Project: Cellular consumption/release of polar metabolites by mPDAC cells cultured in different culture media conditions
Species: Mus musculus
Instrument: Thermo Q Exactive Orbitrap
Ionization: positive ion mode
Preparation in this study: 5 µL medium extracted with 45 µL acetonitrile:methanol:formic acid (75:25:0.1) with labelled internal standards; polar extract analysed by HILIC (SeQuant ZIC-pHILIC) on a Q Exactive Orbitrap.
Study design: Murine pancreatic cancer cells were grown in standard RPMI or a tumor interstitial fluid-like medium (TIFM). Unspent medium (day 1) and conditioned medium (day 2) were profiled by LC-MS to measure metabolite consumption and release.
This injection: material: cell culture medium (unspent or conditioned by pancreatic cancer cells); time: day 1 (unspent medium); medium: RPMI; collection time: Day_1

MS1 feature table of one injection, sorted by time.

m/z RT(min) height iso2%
71.073 8.00 1.9e5 -
395.815 8.00 1.6e5 -
165.625 8.00 1.6e5 -
184.731 8.00 1.5e5 -
320.607 8.00 1.3e5 -
72.699 8.00 1.2e5 -
104.427 8.00 1.2e5 -
82.646 8.00 9.8e4 -
159.565 8.02 5.7e5 -
245.125 8.02 4.4e5 -
182.112 8.02 3.4e5 -
160.035 8.02 3.1e5 -
159.504 8.02 2.6e5 -
350.418 8.02 2.6e5 -
753.788 8.02 2.6e5 -
128.709 8.02 2.2e5 -
192.272 8.02 1.9e5 -
264.962 8.02 1.9e5 -
146.713 8.02 1.8e5 -
108.151 8.02 1.7e5 -
188.445 8.02 1.6e5 -
168.776 8.02 1.6e5 -
97.533 8.02 1.6e5 -
74.852 8.02 1.5e5 -
98.815 8.02 1.5e5 -
71.804 8.02 1.5e5 -
149.337 8.02 1.4e5 -
74.540 8.02 1.4e5 -
86.420 8.02 1.4e5 -
102.889 8.02 1.4e5 -
96.145 8.02 1.3e5 -
271.362 8.02 1.3e5 -
79.115 8.02 1.2e5 -
87.603 8.02 1.2e5 -
241.168 8.04 5.8e5 -
332.176 8.04 5.7e5 -
247.141 8.04 5.5e5 -
354.203 8.04 4.8e5 -
638.261 8.04 4.8e5 -
865.301 8.04 2.8e5 -
424.009 8.04 2.6e5 -
453.406 8.04 2.4e5 -
245.196 8.04 2.3e5 -
350.413 8.04 2.3e5 -
469.814 8.04 2.1e5 -
133.073 8.04 2.1e5 -
638.340 8.04 2.1e5 -
162.562 8.04 2.0e5 -
144.157 8.04 2.0e5 -
437.017 8.04 1.9e5 -
232.649 8.04 1.9e5 -
753.777 8.04 1.9e5 -
211.764 8.04 1.8e5 -
152.945 8.04 1.8e5 -
224.314 8.04 1.8e5 -
586.862 8.04 1.8e5 -
94.785 8.04 1.7e5 -
98.813 8.04 1.6e5 -
90.042 8.04 1.6e5 -
173.116 8.04 1.6e5 -
81.207 8.04 1.4e5 -
287.218 8.04 1.3e5 -
201.665 8.04 1.3e5 -
85.261 8.04 1.2e5 -
75.486 8.04 1.0e5 -
256.781 8.06 2.2e5 -
216.328 8.06 2.1e5 -
98.002 8.06 1.7e5 -
119.329 8.06 1.7e5 -
197.556 8.06 1.6e5 -
86.032 8.06 1.6e5 -
111.360 8.06 1.5e5 -
98.818 8.06 1.3e5 -
88.810 8.06 1.3e5 -
829.383 8.06 1.2e5 -
73.610 8.06 1.0e5 -
90.458 8.06 1.0e5 -
159.561 8.07 3.2e5 -
523.468 8.07 2.6e5 -
219.134 8.07 1.7e5 -
227.562 8.07 1.5e5 -
92.483 8.07 1.4e5 -
85.198 8.07 1.1e5 -
527.098 8.09 3.3e5 -
287.153 8.09 3.0e5 -
333.170 8.09 2.2e5 -
159.506 8.09 1.9e5 -
188.500 8.09 1.4e5 -
367.129 8.11 5.8e5 -
553.955 8.11 2.5e5 -
301.950 8.11 1.8e5 -
195.088 8.11 1.5e5 -
340.988 8.11 1.5e5 -
444.238 8.11 1.4e5 -
411.561 8.11 1.2e5 -
85.203 8.11 1.0e5 -
443.245 8.13 4.1e5 -
437.231 8.13 3.8e5 -
148.097 8.13 3.8e5 -
366.187 8.13 2.6e5 -
360.124 8.13 2.3e5 -
335.108 8.13 2.1e5 -
72.081 8.13 2.0e5 -
186.096 8.13 2.0e5 -
366.131 8.13 1.5e5 -
603.163 8.13 1.3e5 -
138.033 8.13 1.2e5 -
341.048 8.13 1.0e5 -
294.156 8.13 9.2e4 -
556.234 8.15 4.9e5 -
443.168 8.15 3.1e5 -
674.290 8.15 3.0e5 -
250.052 8.15 2.8e5 -
189.124 8.15 2.5e5 -
164.101 8.15 2.3e5 -
163.098 8.15 2.3e5 -
313.176 8.15 1.8e5 -
166.087 8.15 1.8e5 -
280.129 8.15 1.6e5 -
353.125 8.15 1.4e5 -
85.199 8.15 1.3e5 -
246.243 8.15 9.7e4 -
504.259 8.15 9.1e4 -
261.160 8.15 7.2e4 -
122.072 8.17 6.0e5 -
322.168 8.17 5.5e5 -
448.125 8.17 3.8e5 -
667.303 8.17 3.8e5 -
503.242 8.17 3.7e5 -
258.052 8.17 2.9e5 -
305.154 8.17 2.7e5 -
675.287 8.17 2.7e5 -
666.306 8.17 1.8e5 -
614.191 8.17 1.7e5 -
106.046 8.17 1.7e5 -
262.067 8.17 1.5e5 -
526.191 8.17 1.5e5 -
164.071 8.17 1.5e5 -
271.142 8.17 1.5e5 -
177.116 8.17 1.3e5 -
692.169 8.17 1.1e5 -
237.908 8.17 1.0e5 -
343.147 8.19 3.0e5 -
423.124 8.19 2.9e5 -
426.228 8.19 2.8e5 -
505.263 8.19 2.7e5 -
275.104 8.19 2.6e5 -
170.093 8.19 2.6e5 -
143.082 8.19 2.5e5 -
273.091 8.19 1.8e5 -
357.071 8.19 1.6e5 -
342.195 8.19 1.4e5 -
112.087 8.19 1.4e5 -
162.076 8.19 1.4e5 -
365.191 8.19 1.4e5 -
128.071 8.19 1.2e5 -
130.098 8.19 1.0e5 -
382.090 8.19 9.5e4 -
616.177 8.19 7.1e4 -
140.082 8.21 5.0e5 -
278.097 8.21 4.5e5 -
119.049 8.21 3.6e5 -
185.093 8.21 3.4e5 -
145.098 8.21 2.4e5 -
206.082 8.21 2.0e5 -
181.109 8.21 1.5e5 -
80.392 8.21 1.4e5 -
280.093 8.21 1.4e5 -
443.141 8.21 1.3e5 -
168.069 8.21 1.3e5 -
526.101 8.21 1.2e5 -
322.160 8.21 1.0e5 -
246.134 8.21 9.9e4 -
416.215 8.21 6.6e4 -
261.122 8.23 4.9e5 -
337.160 8.23 3.1e5 -
212.106 8.23 2.2e5 -
193.095 8.23 2.2e5 -
180.067 8.23 2.1e5 -
183.079 8.23 2.1e5 -
150.059 8.23 1.9e5 -
285.048 8.23 1.3e5 -
107.049 8.23 9.2e4 -
242.158 8.23 8.8e4 -
753.777 8.23 7.8e4 -
98.826 8.23 7.6e4 -
226.046 8.25 3.4e5 -
137.083 8.25 2.3e5 -
213.094 8.25 1.6e5 -
118.065 8.25 1.4e5 -
302.148 8.25 1.3e5 -
137.060 8.25 1.2e5 -
91.054 8.25 1.1e5 -
130.984 8.25 7.7e4 -
103.567 8.25 7.7e4 -
325.853 8.25 7.0e4 -
283.053 8.27 4.6e5 -
182.074 8.27 4.4e5 -
393.170 8.27 3.6e5 -
212.085 8.27 2.3e5 -
